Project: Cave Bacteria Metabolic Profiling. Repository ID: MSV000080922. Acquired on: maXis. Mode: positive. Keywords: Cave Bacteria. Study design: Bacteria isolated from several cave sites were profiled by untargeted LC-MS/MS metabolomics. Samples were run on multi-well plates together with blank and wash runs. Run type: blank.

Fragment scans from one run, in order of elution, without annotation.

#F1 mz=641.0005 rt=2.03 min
222.0402 (55) / 227.0382 (57) / 242.9695 (59) / 291.8443 (55) / 332.2270 (57) / 339.0001 (75) / 347.0143 (62) / 368.7351 (57) / 378.6641 (65) / 413.9727 (61) / 503.1167 (67) / 602.0187 (100) / 603.0302 (62) / 637.9625 (56)

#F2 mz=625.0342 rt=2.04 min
331.9523 (2) / 393.9687 (4) / 413.9755 (3) / 455.9855 (3) / 475.9908 (3) / 477.9879 (4) / 540.0040 (14) / 541.0058 (4) / 558.0133 (4) / 622.0280 (100) / 623.0301 (34)

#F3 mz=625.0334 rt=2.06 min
331.9524 (3) / 393.9693 (4) / 413.9744 (3) / 415.9707 (3) / 455.9863 (3) / 475.9912 (3) / 477.9880 (5) / 540.0042 (12) / 541.0056 (4) / 558.0143 (4) / 622.0277 (100) / 623.0300 (32)

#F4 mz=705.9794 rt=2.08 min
177.0484 (14) / 432.7484 (14) / 452.1094 (14) / 582.0095 (14) / 583.0234 (13) / 600.6151 (14) / 602.0186 (39) / 613.9581 (14) / 622.0320 (28) / 644.0072 (100) / 645.0074 (16) / 686.1123 (12) / 688.0193 (13) / 705.9738 (63)

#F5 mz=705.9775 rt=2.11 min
288.0974 (12) / 355.9769 (12) / 393.1663 (11) / 473.0222 (11) / 475.9665 (12) / 476.0315 (12) / 479.9688 (13) / 602.0206 (20) / 620.1255 (12) / 622.0261 (35) / 644.0087 (100) / 665.9567 (11) / 685.9587 (19) / 705.9796 (55)

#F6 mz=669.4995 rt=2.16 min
129.9715 (4) / 239.1028 (4) / 248.9705 (4) / 267.1235 (4) / 287.9523 (5) / 510.5092 (5) / 540.0031 (15) / 558.0165 (6) / 561.9977 (5) / 602.0212 (9) / 613.4215 (5) / 622.0261 (100) / 623.0325 (20) / 658.9529 (4)

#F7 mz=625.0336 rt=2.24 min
331.9524 (3) / 351.9586 (2) / 393.9697 (3) / 413.9745 (2) / 415.9720 (2) / 455.9863 (3) / 475.9925 (3) / 477.9862 (6) / 540.0034 (13) / 541.0070 (3) / 558.0152 (4) / 622.0282 (100) / 623.0307 (32)

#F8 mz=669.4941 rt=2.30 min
177.0537 (5) / 218.9058 (5) / 331.2117 (8) / 331.9527 (5) / 455.9955 (6) / 518.0416 (5) / 539.9991 (8) / 558.0167 (11) / 585.0411 (5) / 602.0136 (10) / 603.0240 (6) / 622.0253 (100) / 623.0307 (27) / 624.0314 (10)

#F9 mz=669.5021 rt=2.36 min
292.9251 (6) / 353.9581 (5) / 354.0629 (5) / 406.9094 (6) / 413.2209 (6) / 437.0096 (5) / 468.1924 (5) / 477.9815 (7) / 540.0001 (11) / 541.0228 (8) / 602.0268 (8) / 622.0269 (100) / 623.0285 (27) / 647.9673 (5)

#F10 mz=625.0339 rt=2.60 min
331.9521 (2) / 393.9690 (3) / 415.9698 (2) / 455.9862 (3) / 475.9924 (3) / 477.9875 (5) / 540.0042 (12) / 541.0060 (3) / 558.0152 (4) / 622.0283 (100) / 623.0297 (29)

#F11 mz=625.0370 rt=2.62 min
331.9525 (3) / 393.9695 (4) / 413.9755 (2) / 415.9716 (2) / 455.9859 (3) / 475.9922 (3) / 477.9873 (5) / 540.0038 (12) / 541.0076 (4) / 558.0133 (4) / 622.0284 (100) / 623.0308 (34)

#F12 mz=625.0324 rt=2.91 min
331.9534 (2) / 393.9695 (3) / 415.9711 (2) / 455.9863 (2) / 475.9913 (3) / 477.9875 (5) / 540.0048 (13) / 541.0067 (3) / 558.0136 (4) / 622.0279 (100) / 623.0306 (30)

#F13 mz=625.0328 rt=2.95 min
331.9532 (2) / 393.9691 (3) / 413.9743 (2) / 455.9857 (3) / 475.9918 (3) / 477.9874 (5) / 540.0038 (11) / 541.0071 (3) / 558.0143 (4) / 622.0275 (100) / 623.0300 (29)

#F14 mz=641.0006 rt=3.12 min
125.9942 (22) / 137.0705 (16) / 212.1041 (19) / 303.0817 (20) / 308.9791 (17) / 319.9694 (17) / 328.0016 (18) / 372.9880 (18) / 457.9821 (17) / 494.5795 (24) / 551.1605 (17) / 602.0219 (100) / 604.0349 (19) / 619.9818 (17)

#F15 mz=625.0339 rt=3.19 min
393.9701 (3) / 415.9702 (2) / 455.9843 (3) / 475.9916 (3) / 477.9873 (7) / 540.0038 (11) / 541.0065 (3) / 558.0132 (5) / 622.0279 (100) / 623.0297 (30)

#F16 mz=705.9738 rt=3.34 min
257.0772 (10) / 352.9977 (10) / 365.9882 (11) / 381.1591 (9) / 434.0436 (10) / 505.1742 (10) / 602.0131 (11) / 622.0170 (38) / 639.9774 (11) / 644.0071 (100) / 645.0076 (20) / 663.3995 (10) / 685.9907 (10) / 705.9766 (24)

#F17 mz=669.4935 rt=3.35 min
131.0752 (6) / 155.1172 (6) / 189.1230 (7) / 257.9416 (6) / 344.6522 (6) / 350.0126 (7) / 442.9133 (6) / 457.3293 (7) / 530.2144 (6) / 540.0054 (7) / 602.0203 (10) / 622.0253 (100) / 622.1320 (8) / 623.0269 (15)

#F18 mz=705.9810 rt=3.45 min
182.9849 (12) / 225.1672 (11) / 323.1025 (12) / 342.8428 (12) / 353.1621 (14) / 401.2795 (10) / 458.8589 (12) / 500.1163 (11) / 512.0465 (15) / 602.0157 (17) / 622.0211 (17) / 644.0064 (100) / 645.0155 (23) / 705.9743 (19)

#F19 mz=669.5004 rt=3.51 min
143.9907 (8) / 180.1005 (8) / 210.1662 (8) / 299.6794 (8) / 354.0630 (8) / 421.7500 (8) / 475.9794 (10) / 539.9973 (24) / 540.1426 (9) / 558.0279 (7) / 602.0141 (11) / 622.0280 (100) / 623.0305 (23) / 640.9788 (8)

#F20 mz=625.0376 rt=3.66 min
393.9700 (4) / 413.9745 (2) / 415.9711 (2) / 455.9860 (2) / 475.9917 (4) / 477.9883 (5) / 540.0043 (13) / 541.0063 (4) / 558.0128 (5) / 622.0280 (100) / 623.0299 (35)

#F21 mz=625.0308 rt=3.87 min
331.9530 (2) / 393.9699 (4) / 413.9745 (3) / 415.9715 (2) / 455.9863 (3) / 475.9921 (3) / 477.9882 (5) / 540.0047 (12) / 541.0060 (3) / 558.0148 (5) / 622.0280 (100) / 623.0306 (34)

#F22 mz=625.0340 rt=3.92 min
393.9699 (4) / 415.9710 (2) / 455.9857 (3) / 475.9918 (4) / 477.9886 (6) / 540.0040 (14) / 541.0064 (4) / 558.0153 (5) / 622.0286 (100) / 623.0303 (32)

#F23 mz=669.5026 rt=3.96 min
226.2872 (9) / 314.1263 (8) / 331.0580 (8) / 341.2401 (8) / 415.2900 (10) / 477.9698 (9) / 509.1990 (9) / 539.9884 (16) / 582.0201 (13) / 602.0150 (12) / 620.6158 (8) / 622.0258 (100) / 623.0255 (17) / 624.0388 (16)

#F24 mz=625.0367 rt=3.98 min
393.9684 (3) / 415.9713 (2) / 455.9851 (4) / 475.9904 (4) / 477.9890 (6) / 540.0042 (15) / 541.0067 (4) / 558.0146 (5) / 622.0280 (100) / 623.0316 (33)

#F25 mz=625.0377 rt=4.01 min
393.9699 (3) / 413.9770 (2) / 455.9860 (3) / 475.9924 (3) / 477.9882 (5) / 540.0042 (14) / 541.0063 (3) / 558.0142 (4) / 622.0281 (100) / 623.0302 (33)

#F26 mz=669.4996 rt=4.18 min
84.0426 (10) / 158.9657 (9) / 211.1191 (12) / 388.2511 (10) / 404.0518 (10) / 439.0441 (12) / 496.2565 (9) / 539.9953 (12) / 542.2744 (11) / 603.9863 (9) / 608.0281 (9) / 622.0292 (100) / 623.0236 (27) / 633.2522 (9)

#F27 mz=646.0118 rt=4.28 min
102.0748 (10) / 129.1051 (10) / 184.1484 (11) / 193.0607 (10) / 232.9314 (11) / 253.1279 (10) / 295.1886 (10) / 312.9436 (10) / 357.4373 (11) / 373.2377 (11) / 439.2150 (12) / 630.0400 (10) / 631.8325 (12) / 644.0087 (100)

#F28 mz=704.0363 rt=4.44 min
116.0827 (13) / 212.9677 (10) / 352.9866 (11) / 383.9157 (10) / 404.3754 (12) / 429.2492 (12) / 457.3317 (11) / 458.1342 (11) / 466.1217 (11) / 528.1113 (15) / 582.8078 (13) / 644.0073 (100) / 645.0135 (21) / 685.9916 (13)

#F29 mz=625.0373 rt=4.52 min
331.9531 (2) / 393.9694 (4) / 413.9760 (3) / 455.9833 (3) / 475.9922 (4) / 477.9883 (6) / 540.0048 (13) / 541.0075 (4) / 558.0140 (4) / 622.0280 (100) / 623.0295 (34)

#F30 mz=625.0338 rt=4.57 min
331.9526 (2) / 393.9687 (4) / 413.9753 (2) / 415.9705 (2) / 455.9859 (3) / 475.9910 (4) / 477.9882 (6) / 540.0040 (14) / 541.0087 (4) / 558.0131 (5) / 622.0281 (100) / 623.0300 (33)

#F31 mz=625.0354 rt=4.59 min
331.9518 (3) / 393.9697 (3) / 413.9753 (2) / 455.9874 (3) / 475.9922 (4) / 477.9878 (5) / 540.0038 (14) / 541.0079 (4) / 558.0133 (5) / 622.0280 (100) / 623.0303 (32)

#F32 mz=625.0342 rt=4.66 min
331.9522 (2) / 393.9684 (4) / 413.9748 (2) / 415.9717 (2) / 455.9851 (3) / 475.9916 (3) / 477.9874 (6) / 540.0043 (14) / 541.0052 (3) / 558.0143 (5) / 622.0279 (100) / 623.0302 (33)

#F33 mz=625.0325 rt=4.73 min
331.9515 (2) / 393.9696 (4) / 413.9752 (2) / 415.9718 (2) / 455.9863 (3) / 475.9901 (4) / 477.9870 (6) / 540.0038 (13) / 541.0074 (3) / 558.0153 (5) / 622.0285 (100) / 623.0305 (38)

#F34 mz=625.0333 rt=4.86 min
331.9526 (2) / 351.9595 (2) / 393.9693 (5) / 413.9770 (2) / 415.9702 (2) / 455.9852 (3) / 475.9911 (3) / 477.9880 (6) / 540.0049 (13) / 541.0089 (3) / 558.0142 (5) / 622.0286 (100) / 623.0300 (36)

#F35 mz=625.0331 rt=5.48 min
331.9526 (3) / 393.9711 (4) / 413.9744 (2) / 415.9715 (2) / 455.9875 (4) / 475.9940 (3) / 477.9890 (6) / 540.0043 (15) / 541.0073 (4) / 558.0134 (6) / 622.0278 (100) / 623.0305 (34)

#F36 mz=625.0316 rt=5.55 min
331.9533 (2) / 393.9688 (4) / 413.9758 (3) / 415.9711 (3) / 455.9849 (3) / 475.9921 (4) / 477.9875 (5) / 540.0046 (17) / 541.0076 (3) / 558.0136 (6) / 622.0283 (100) / 623.0304 (34)

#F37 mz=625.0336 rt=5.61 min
393.9684 (6) / 413.9758 (3) / 455.9863 (3) / 475.9917 (4) / 477.9870 (6) / 540.0041 (14) / 541.0069 (4) / 558.0143 (5) / 622.0285 (100) / 623.0308 (34)

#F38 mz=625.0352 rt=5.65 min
331.9529 (3) / 351.9591 (2) / 393.9702 (3) / 413.9745 (2) / 415.9719 (3) / 455.9866 (3) / 475.9916 (4) / 477.9882 (6) / 540.0042 (14) / 541.0075 (4) / 558.0140 (5) / 622.0283 (100) / 623.0306 (32)

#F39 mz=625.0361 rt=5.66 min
331.9521 (3) / 393.9694 (4) / 413.9753 (3) / 415.9706 (2) / 455.9866 (3) / 475.9916 (5) / 477.9882 (6) / 540.0045 (14) / 541.0064 (3) / 558.0141 (4) / 622.0280 (100) / 623.0308 (28)

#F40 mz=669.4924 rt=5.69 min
84.0809 (14) / 110.0719 (12) / 139.1309 (13) / 183.1518 (13) / 244.9008 (12) / 267.1075 (11) / 283.0891 (11) / 314.1721 (13) / 368.0526 (11) / 392.9261 (11) / 415.9694 (12) / 433.1567 (12) / 622.0284 (100) / 623.0343 (16)

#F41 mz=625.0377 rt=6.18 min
331.9539 (2) / 351.9581 (2) / 393.9686 (3) / 413.9763 (3) / 415.9714 (3) / 455.9843 (4) / 475.9920 (4) / 477.9884 (5) / 540.0036 (13) / 541.0063 (4) / 558.0153 (4) / 622.0283 (100) / 623.0300 (36)

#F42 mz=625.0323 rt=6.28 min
331.9528 (3) / 393.9700 (4) / 413.9764 (2) / 455.9858 (3) / 475.9922 (5) / 477.9884 (6) / 540.0045 (14) / 541.0069 (5) / 558.0149 (5) / 622.0286 (100) / 623.0308 (32)

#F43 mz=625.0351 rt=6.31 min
331.9519 (2) / 393.9695 (4) / 413.9767 (3) / 415.9723 (2) / 455.9857 (3) / 475.9920 (4) / 477.9866 (5) / 540.0037 (12) / 541.0065 (4) / 558.0147 (5) / 622.0282 (100) / 623.0314 (31)

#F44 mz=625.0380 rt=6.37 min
331.9529 (2) / 351.9581 (2) / 393.9692 (4) / 413.9751 (2) / 415.9715 (2) / 455.9850 (3) / 475.9927 (3) / 477.9877 (5) / 540.0042 (14) / 541.0070 (3) / 558.0151 (5) / 622.0281 (100) / 623.0306 (35)

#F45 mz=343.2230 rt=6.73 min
83.0470 (11) / 105.0341 (11) / 110.9537 (9) / 163.0746 (12) / 164.1144 (10) / 187.9578 (10) / 188.9210 (10) / 189.9113 (9) / 237.0573 (9) / 240.8366 (8) / 245.0750 (8) / 247.2363 (9) / 341.2481 (13) / 343.2213 (100)

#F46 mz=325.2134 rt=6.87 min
93.0708 (7) / 107.0853 (7) / 129.0669 (7) / 172.9964 (7) / 177.1360 (9) / 189.1561 (8) / 191.1818 (6) / 202.0678 (6) / 208.8774 (8) / 213.8944 (7) / 281.1928 (6) / 307.0957 (6) / 315.2055 (6) / 325.2120 (100)

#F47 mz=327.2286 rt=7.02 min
107.0843 (10) / 131.0846 (18) / 165.1194 (10) / 167.0946 (8) / 175.1127 (9) / 207.8904 (9) / 238.0563 (8) / 239.0879 (8) / 241.0096 (9) / 254.0557 (8) / 280.2238 (9) / 283.2031 (8) / 325.2130 (14) / 327.2262 (100)

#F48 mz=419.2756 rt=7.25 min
85.1030 (9) / 124.9697 (9) / 127.0335 (14) / 130.9922 (11) / 168.9962 (11) / 221.0820 (10) / 222.8678 (9) / 223.1528 (9) / 270.0820 (9) / 281.1862 (11) / 287.1068 (10) / 293.1411 (14) / 321.1554 (10) / 419.2765 (100)

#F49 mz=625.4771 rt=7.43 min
327.2280 (16) / 328.2320 (3) / 331.9540 (3) / 393.9696 (6) / 413.9762 (3) / 455.9860 (4) / 475.9942 (5) / 477.9920 (6) / 540.0042 (18) / 541.0037 (8) / 558.0155 (4) / 559.0190 (3) / 622.0283 (100) / 623.0311 (53)

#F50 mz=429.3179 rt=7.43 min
80.9502 (5) / 103.0473 (4) / 104.9548 (5) / 127.1120 (5) / 141.0249 (5) / 144.9825 (5) / 153.0548 (5) / 202.0058 (6) / 210.0916 (4) / 320.1479 (5) / 324.3224 (7) / 327.2328 (6) / 367.1536 (5) / 429.3175 (100)

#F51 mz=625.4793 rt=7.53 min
327.2285 (10) / 331.9527 (3) / 351.9619 (2) / 393.9698 (4) / 413.9753 (3) / 415.9712 (3) / 455.9892 (4) / 475.9912 (5) / 477.9875 (6) / 540.0046 (14) / 541.0073 (6) / 558.0172 (6) / 622.0279 (100) / 623.0309 (55)

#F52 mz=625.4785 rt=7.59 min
289.9435 (2) / 327.2284 (10) / 331.9536 (3) / 393.9672 (5) / 413.9751 (3) / 415.9681 (3) / 455.9843 (3) / 475.9906 (4) / 477.9891 (7) / 540.0034 (16) / 541.0089 (6) / 558.0134 (7) / 622.0279 (100) / 623.0305 (53)

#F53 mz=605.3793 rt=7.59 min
102.0669 (6) / 228.1061 (6) / 245.1531 (6) / 287.1944 (6) / 291.2408 (5) / 301.1386 (12) / 322.2426 (8) / 325.2005 (5) / 327.1567 (6) / 327.2286 (100) / 328.2297 (24) / 336.1776 (6) / 344.9630 (5) / 451.8019 (5)

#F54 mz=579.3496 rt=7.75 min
80.9466 (11) / 82.9457 (12) / 129.0556 (10) / 184.1082 (9) / 219.1180 (9) / 273.2107 (10) / 301.1411 (10) / 327.2344 (17) / 342.1922 (10) / 343.2143 (10) / 397.3449 (10) / 437.1960 (10) / 577.4149 (20) / 579.3500 (100)

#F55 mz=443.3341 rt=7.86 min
117.9903 (10) / 187.1114 (8) / 192.9035 (8) / 208.9838 (10) / 240.1155 (10) / 244.1892 (9) / 256.0271 (10) / 259.0671 (11) / 298.9576 (10) / 323.2460 (8) / 331.1160 (9) / 403.2177 (8) / 427.3000 (9) / 443.3322 (100)

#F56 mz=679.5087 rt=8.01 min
303.2252 (3) / 305.2447 (14) / 306.2454 (3) / 321.2386 (3) / 327.2334 (3) / 343.1560 (2) / 349.2305 (4) / 349.2697 (3) / 350.2697 (4) / 351.2490 (100) / 352.2518 (29) / 353.2560 (4) / 373.2286 (3) / 677.4889 (2)

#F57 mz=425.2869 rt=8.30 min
81.0861 (7) / 107.0545 (6) / 109.1023 (6) / 123.1123 (6) / 133.0605 (8) / 141.0437 (6) / 149.0459 (6) / 170.9982 (7) / 181.0517 (5) / 183.0417 (5) / 239.0325 (7) / 379.1949 (5) / 382.2550 (6) / 425.2861 (100)

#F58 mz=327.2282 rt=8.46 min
95.0875 (11) / 97.1043 (9) / 107.0853 (13) / 133.1011 (8) / 156.9798 (14) / 157.1072 (9) / 163.1483 (8) / 173.1638 (9) / 179.1018 (10) / 185.1263 (9) / 192.8704 (10) / 239.1493 (9) / 325.2111 (10) / 327.2274 (100)

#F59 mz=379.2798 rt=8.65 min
95.0855 (64) / 111.0940 (73) / 125.1296 (62) / 137.0892 (62) / 188.0886 (66) / 197.0918 (59) / 207.1302 (62) / 211.0930 (64) / 214.2574 (62) / 219.0266 (76) / 219.1707 (84) / 242.1772 (71) / 377.3002 (100) / 379.2752 (86)

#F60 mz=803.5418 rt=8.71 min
131.0685 (10) / 135.1135 (9) / 189.0139 (9) / 301.1375 (12) / 327.2247 (13) / 338.1957 (9) / 350.1022 (9) / 351.2528 (14) / 379.2836 (9) / 381.3264 (9) / 407.3430 (12) / 413.2639 (100) / 414.2672 (27) / 437.2968 (10)

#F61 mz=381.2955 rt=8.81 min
111.1140 (52) / 133.1017 (65) / 139.1543 (61) / 149.1331 (60) / 191.1790 (91) / 214.2504 (100) / 215.2598 (83) / 247.2431 (55) / 267.0977 (79) / 296.3317 (74) / 321.3137 (71) / 324.3652 (54) / 338.3345 (75) / 381.2982 (86)

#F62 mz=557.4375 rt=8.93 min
107.0813 (6) / 175.0311 (7) / 196.0941 (6) / 219.1120 (6) / 257.2209 (6) / 269.1614 (6) / 275.0832 (6) / 277.1740 (6) / 291.2084 (7) / 313.0141 (6) / 317.1635 (6) / 477.1644 (6) / 511.2242 (6) / 557.4359 (100)

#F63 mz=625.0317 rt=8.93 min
331.9527 (3) / 393.9696 (4) / 413.9743 (2) / 415.9696 (2) / 455.9861 (3) / 475.9923 (3) / 477.9872 (4) / 540.0035 (13) / 541.0066 (4) / 558.0133 (6) / 622.0278 (100) / 623.0302 (32)

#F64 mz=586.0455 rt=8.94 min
138.1385 (14) / 226.9815 (15) / 283.2637 (13) / 293.2180 (12) / 313.0141 (16) / 331.2635 (15) / 331.9601 (14) / 332.2128 (13) / 393.9655 (15) / 414.9585 (16) / 443.2736 (14) / 558.0161 (100) / 583.5485 (22) / 586.0412 (39)

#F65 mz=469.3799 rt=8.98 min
123.1165 (7) / 149.1346 (7) / 179.0138 (7) / 183.1679 (9) / 213.0027 (7) / 217.0776 (7) / 233.1864 (8) / 263.9333 (8) / 287.1779 (7) / 295.9576 (8) / 327.2352 (8) / 329.1741 (8) / 385.2217 (7) / 469.3834 (100)

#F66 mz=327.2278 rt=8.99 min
95.0855 (7) / 97.0650 (7) / 107.0866 (10) / 134.1057 (8) / 135.1189 (7) / 194.8684 (10) / 207.1428 (8) / 233.9047 (7) / 241.1265 (7) / 267.2114 (9) / 271.2524 (10) / 284.2946 (8) / 325.2155 (14) / 327.2271 (100)

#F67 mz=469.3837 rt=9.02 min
141.0719 (2) / 161.0956 (2) / 164.0583 (2) / 168.0361 (2) / 187.0078 (3) / 203.0380 (2) / 209.1157 (3) / 405.3234 (2) / 430.0403 (2) / 444.6807 (2) / 466.5338 (2) / 467.1996 (3) / 467.5250 (3) / 469.3839 (100)

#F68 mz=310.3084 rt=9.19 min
79.0565 (4) / 83.0886 (6) / 116.1083 (4) / 120.0872 (5) / 127.0736 (4) / 129.0960 (4) / 135.1102 (6) / 151.1129 (4) / 157.1031 (6) / 159.0809 (5) / 191.1869 (5) / 207.1168 (5) / 224.2076 (4) / 310.3087 (100)

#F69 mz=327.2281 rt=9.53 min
95.0871 (10) / 111.1169 (10) / 130.1233 (10) / 135.1187 (16) / 163.0844 (9) / 171.1187 (9) / 187.1027 (11) / 191.1814 (9) / 203.8543 (10) / 217.8874 (12) / 256.2688 (11) / 256.2968 (12) / 325.3302 (14) / 327.2267 (100)

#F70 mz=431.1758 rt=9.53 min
108.0912 (5) / 118.9593 (5) / 124.0887 (5) / 147.0839 (5) / 150.1420 (5) / 165.0960 (5) / 177.0932 (5) / 204.0217 (5) / 320.1470 (5) / 330.2045 (6) / 415.1445 (7) / 416.1456 (10) / 417.1513 (7) / 431.1760 (100)

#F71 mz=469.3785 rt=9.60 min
114.0914 (9) / 131.0500 (8) / 165.0906 (7) / 166.9862 (7) / 171.0043 (7) / 193.1053 (8) / 193.1985 (8) / 213.1626 (7) / 263.8650 (8) / 283.1755 (8) / 287.1757 (11) / 332.1760 (8) / 402.7095 (7) / 469.3820 (100)

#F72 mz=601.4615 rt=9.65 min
125.0960 (4) / 179.1441 (4) / 253.2509 (4) / 323.2297 (7) / 327.2237 (6) / 332.9698 (4) / 346.1629 (4) / 393.9725 (6) / 413.2668 (5) / 437.2919 (4) / 517.2587 (5) / 556.3661 (4) / 558.0157 (13) / 601.4604 (100)

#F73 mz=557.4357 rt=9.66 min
109.0750 (2) / 151.0736 (2) / 165.1113 (2) / 173.1005 (3) / 197.0496 (2) / 217.1973 (2) / 219.1704 (2) / 261.2176 (2) / 271.1210 (2) / 280.2330 (2) / 363.9563 (5) / 377.7862 (2) / 443.1757 (2) / 557.4348 (100)

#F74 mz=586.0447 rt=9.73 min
123.0899 (8) / 175.0754 (7) / 197.0133 (7) / 287.9472 (10) / 310.9876 (7) / 313.2124 (7) / 349.9623 (8) / 393.9614 (12) / 413.9756 (9) / 455.9842 (24) / 475.9941 (22) / 558.0135 (100) / 559.0101 (12) / 586.0404 (84)

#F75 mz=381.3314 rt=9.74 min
81.0734 (19) / 95.0872 (17) / 98.9856 (17) / 109.0979 (36) / 114.0888 (13) / 121.1000 (14) / 123.1185 (14) / 145.0467 (15) / 161.1281 (17) / 182.1280 (16) / 209.0551 (14) / 269.1185 (15) / 338.3456 (22) / 381.3303 (100)

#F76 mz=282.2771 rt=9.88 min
97.1000 (92) / 107.0870 (65) / 109.0993 (45) / 135.1214 (85) / 143.0845 (58) / 149.0229 (81) / 159.1142 (48) / 161.1306 (59) / 173.0969 (52) / 199.1094 (71) / 210.8789 (81) / 225.1243 (72) / 225.1606 (46) / 228.8972 (100)

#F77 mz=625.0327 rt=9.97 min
393.9686 (4) / 413.9748 (2) / 455.9857 (3) / 475.9917 (3) / 477.9864 (5) / 540.0040 (11) / 541.0053 (3) / 558.0135 (4) / 622.0275 (100) / 623.0293 (32)

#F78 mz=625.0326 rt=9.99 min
331.9511 (2) / 393.9682 (4) / 413.9747 (2) / 415.9700 (2) / 455.9849 (3) / 475.9912 (2) / 477.9875 (6) / 540.0029 (15) / 541.0059 (3) / 558.0140 (5) / 622.0270 (100) / 623.0287 (35)

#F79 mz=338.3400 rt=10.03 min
62.9164 (14) / 97.0696 (18) / 99.0846 (16) / 101.1050 (15) / 107.0840 (14) / 111.0801 (22) / 113.0636 (13) / 114.0922 (20) / 139.1133 (20) / 149.1379 (30) / 163.0769 (14) / 310.1646 (14) / 321.3114 (21) / 338.3396 (100)

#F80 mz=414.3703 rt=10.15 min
93.0726 (12) / 107.0831 (10) / 119.0838 (10) / 160.0778 (13) / 185.1287 (11) / 235.1054 (11) / 247.1390 (10) / 303.2235 (10) / 356.2767 (11) / 371.3237 (10) / 396.2423 (14) / 399.2591 (10) / 412.3606 (15) / 414.3708 (100)

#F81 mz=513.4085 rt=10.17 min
109.1001 (5) / 205.1591 (5) / 226.8944 (5) / 245.2459 (6) / 283.2586 (6) / 316.8076 (7) / 318.7888 (9) / 336.8027 (7) / 363.7948 (10) / 403.1491 (5) / 469.3387 (7) / 469.3833 (7) / 470.3823 (8) / 513.4095 (100)

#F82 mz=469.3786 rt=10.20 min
97.0982 (6) / 101.0711 (5) / 109.1063 (6) / 124.0888 (6) / 157.1040 (6) / 165.0888 (8) / 166.1013 (6) / 203.1030 (5) / 287.1736 (7) / 301.9408 (6) / 422.4440 (5) / 430.3708 (6) / 466.4981 (8) / 469.3814 (100)

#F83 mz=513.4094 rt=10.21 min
130.1552 (8) / 234.2102 (8) / 247.1641 (8) / 256.2665 (10) / 275.2908 (8) / 283.2618 (8) / 284.2673 (9) / 381.1863 (8) / 381.7967 (8) / 406.7851 (9) / 408.7822 (12) / 426.7993 (8) / 469.3730 (10) / 513.4091 (100)

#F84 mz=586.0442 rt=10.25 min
137.0216 (8) / 251.0763 (11) / 255.1780 (8) / 270.9871 (9) / 321.2299 (17) / 331.9600 (11) / 393.9666 (12) / 455.9836 (11) / 475.9905 (32) / 494.0152 (8) / 558.0125 (100) / 559.0131 (19) / 584.2816 (11) / 586.0433 (65)

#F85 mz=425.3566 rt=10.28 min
70.9212 (13) / 97.1021 (11) / 151.0812 (13) / 155.0706 (11) / 159.0258 (14) / 189.0160 (11) / 195.0599 (18) / 201.1164 (12) / 225.1552 (14) / 269.0763 (11) / 271.0035 (12) / 297.2308 (12) / 341.1114 (11) / 425.3591 (100)

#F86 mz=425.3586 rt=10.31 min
117.9534 (13) / 162.9907 (13) / 174.9882 (23) / 176.9851 (18) / 183.0468 (13) / 184.9855 (16) / 199.0009 (18) / 201.0094 (13) / 279.1131 (13) / 405.3593 (13) / 409.2666 (17) / 423.3174 (20) / 423.3752 (17) / 425.3579 (100)

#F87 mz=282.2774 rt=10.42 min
115.9625 (87) / 135.1149 (56) / 171.1192 (41) / 192.8732 (50) / 202.8627 (59) / 210.8828 (84) / 211.1443 (44) / 215.8882 (100) / 228.8942 (75) / 230.8729 (50) / 233.8997 (47) / 238.8773 (48) / 241.1544 (40) / 256.8842 (46)

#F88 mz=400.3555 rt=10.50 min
84.0500 (13) / 107.0853 (12) / 115.9657 (16) / 116.9711 (24) / 117.9585 (17) / 131.9764 (12) / 138.9458 (11) / 161.1108 (13) / 188.9593 (11) / 190.8960 (16) / 201.0716 (11) / 315.1877 (15) / 357.2609 (12) / 400.3576 (100)

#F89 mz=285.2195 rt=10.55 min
115.9643 (95) / 117.9596 (51) / 192.8746 (79) / 202.8691 (49) / 204.8638 (34) / 210.8836 (85) / 212.8789 (43) / 215.8885 (100) / 220.8707 (36) / 228.8943 (71) / 230.8739 (71) / 233.8987 (49) / 238.8769 (36) / 285.2216 (76)

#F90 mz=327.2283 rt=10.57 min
115.9631 (37) / 157.1018 (15) / 194.8636 (17) / 202.8649 (19) / 210.8818 (16) / 215.8891 (44) / 222.8640 (19) / 233.9007 (42) / 235.8961 (24) / 238.8752 (25) / 243.8828 (25) / 256.8865 (19) / 261.8946 (16) / 327.2277 (100)

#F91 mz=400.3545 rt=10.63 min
100.9554 (9) / 115.9652 (12) / 117.9616 (10) / 118.9670 (9) / 167.0817 (8) / 174.9931 (10) / 190.9005 (9) / 233.1244 (9) / 309.1841 (9) / 316.3041 (8) / 347.9932 (8) / 375.9852 (8) / 398.3362 (9) / 400.3555 (100)
